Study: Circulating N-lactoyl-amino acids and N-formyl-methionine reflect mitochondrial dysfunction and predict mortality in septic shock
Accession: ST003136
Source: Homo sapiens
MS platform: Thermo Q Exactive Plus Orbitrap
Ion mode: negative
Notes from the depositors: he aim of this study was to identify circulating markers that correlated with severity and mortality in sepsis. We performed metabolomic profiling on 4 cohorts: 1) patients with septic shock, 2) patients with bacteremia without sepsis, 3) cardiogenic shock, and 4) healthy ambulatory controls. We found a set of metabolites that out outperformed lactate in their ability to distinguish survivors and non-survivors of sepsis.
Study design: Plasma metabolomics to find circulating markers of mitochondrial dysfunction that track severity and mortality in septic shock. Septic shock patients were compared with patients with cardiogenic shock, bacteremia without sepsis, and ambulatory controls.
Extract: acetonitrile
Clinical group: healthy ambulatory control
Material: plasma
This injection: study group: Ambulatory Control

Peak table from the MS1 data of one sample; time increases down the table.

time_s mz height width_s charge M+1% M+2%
471 364.961 8.5e4 44 - - -
471 411.043 4.7e4 60 - - -
471 310.979 3.1e4 48 - - -
472 191.011 7.6e4 45 - - -
472 196.983 7.0e4 63 - - -
472 116.960 3.6e4 115 - - -
472 256.950 2.7e4 33 - - -
474 380.935 5.1e4 43 - - -
474 313.931 4.9e4 44 - - -
474 200.955 4.7e4 50 - - -
474 222.015 3.7e4 63 - - -
474 278.932 3.5e4 19 - - -
475 260.976 1.8e5 45 - - -
475 282.958 1.8e5 48 - - -
475 200.986 9.5e4 56 - - -
475 118.952 4.4e4 49 - - -
475 320.914 2.8e4 31 - - -
476 292.892 2.7e4 32 - - -
479 187.120 4.4e5 11 1 8 -
479 269.123 8.7e4 9 - - -
481 397.047 4.5e4 10 - - -
481 100.946 3.2e4 91 - - -
483 375.067 1.1e5 13 - - -
483 213.086 8.1e4 13 - - -
483 359.093 6.8e4 13 - - -
483 419.114 5.7e4 13 - - -
483 278.001 4.8e4 93 - - -
483 383.214 3.1e4 10 - - -
483 533.204 3.1e4 11 - - -
483 391.180 2.8e4 12 - - -
483 184.994 2.8e4 45 - - -
484 195.086 4.1e5 15 1 6 -
484 277.089 2.1e5 16 - - -
484 271.081 2.1e5 17 - - -
484 305.048 2.0e5 22 - - -
484 337.111 1.9e5 15 1 14 -
484 451.201 1.3e5 10 1 16 -
484 76.970 1.0e5 305 - - -
484 156.078 9.9e4 15 - - -
484 521.328 9.6e4 9 1 20 -
